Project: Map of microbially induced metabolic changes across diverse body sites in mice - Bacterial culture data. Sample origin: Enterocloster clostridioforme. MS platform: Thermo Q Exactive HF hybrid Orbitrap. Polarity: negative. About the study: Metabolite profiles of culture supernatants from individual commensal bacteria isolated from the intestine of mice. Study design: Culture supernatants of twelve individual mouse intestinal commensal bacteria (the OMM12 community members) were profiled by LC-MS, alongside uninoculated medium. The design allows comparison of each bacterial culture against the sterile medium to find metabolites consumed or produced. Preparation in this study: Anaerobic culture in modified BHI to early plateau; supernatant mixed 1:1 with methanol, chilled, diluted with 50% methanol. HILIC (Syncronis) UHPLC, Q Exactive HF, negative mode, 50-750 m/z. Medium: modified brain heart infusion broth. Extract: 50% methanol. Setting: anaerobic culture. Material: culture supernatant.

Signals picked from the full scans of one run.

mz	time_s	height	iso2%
172.946	538	1.6e4	-
176.959	538	1.1e4	-
578.686	538	3.9e4	-
134.864	540	5.1e4	-
134.865	540	3.3e4	-
136.862	540	2.4e4	-
100.926	541	5.5e4	-
100.914	541	2.2e4	-
115.897	541	1.7e4	-
160.935	541	1.7e4	-
100.926	542	6.2e4	-
144.955	542	9.7e3	-
116.035	545	2.9e4	-
83.930	546	1.2e4	-
117.918	547	8.3e4	-
115.943	547	1.9e4	-
144.955	547	1.1e4	-
98.971	547	9.9e3	-
100.926	547	6.4e4	-
100.914	548	2.2e4	-
100.952	548	2.2e4	-
183.933	549	6.2e4	-
102.937	550	2.0e4	-
115.897	550	1.9e4	-
144.890	550	9.5e3	-
119.924	551	1.5e4	-
286.093	551	1.3e4	-
97.931	552	3.4e4	-
129.936	552	3.0e4	-
331.106	552	2.3e4	-
117.924	552	2.2e4	-
100.926	553	6.3e4	-
83.930	553	1.5e4	-
158.900	553	1.3e4	-
158.938	553	1.4e4	-
100.914	557	2.1e4	-
186.903	557	9.6e3	-
100.914	559	2.0e4	-
83.930	559	1.5e4	-
117.924	560	2.3e4	-
100.926	560	5.9e4	-
146.921	563	5.5e4	-
137.891	563	2.1e4	-
146.927	563	2.0e4	-
155.873	563	1.3e4	-
189.920	563	2.6e4	-
115.897	563	1.8e4	-
100.914	566	2.1e4	-
129.055	568	3.1e4	-
132.900	568	3.0e4	-
101.941	568	2.8e4	-
193.926	568	2.7e4	-
145.926	568	2.1e4	-
145.931	569	2.3e4	-
331.106	569	2.2e4	-
115.943	569	1.8e4	-
179.891	569	1.2e4	-
100.926	570	5.5e4	-
128.928	571	3.5e4	-
119.924	571	1.5e4	-
100.926	572	5.5e4	-
136.892	572	1.6e4	-
135.894	573	6.7e4	-
144.891	574	1.1e4	-
134.896	575	1.1e4	-
100.926	575	4.7e4	-
75.008	576	1.9e4	-
313.835	576	9.9e3	-
102.937	577	1.5e4	-
101.941	578	2.6e4	-
145.931	578	2.1e4	-
84.938	578	1.0e4	-
224.802	579	1.9e4	-
117.928	581	6.3e4	-
312.835	581	4.2e4	-
114.933	581	2.9e4	-
100.952	581	1.9e4	-
100.926	582	5.0e4	-
328.808	582	3.2e4	-
144.066	582	1.8e4	-
116.035	583	3.8e4	-
96.969	584	3.9e4	-
128.928	584	3.4e4	-
101.941	584	2.3e4	-
145.931	585	2.0e4	-
174.925	585	1.4e4	-
101.941	588	2.3e4	-
146.927	588	1.5e4	-
117.055	589	1.2e4	-
331.106	591	1.6e4	-
119.924	593	1.1e4	-
96.969	596	2.9e4	-
352.852	596	1.4e4	-
100.926	597	4.5e4	-
114.933	597	2.1e4	-
117.918	597	5.3e4	-
119.907	597	4.9e4	-
331.106	598	1.3e4	-
145.930	600	1.6e4	-
116.035	602	3.2e4	-
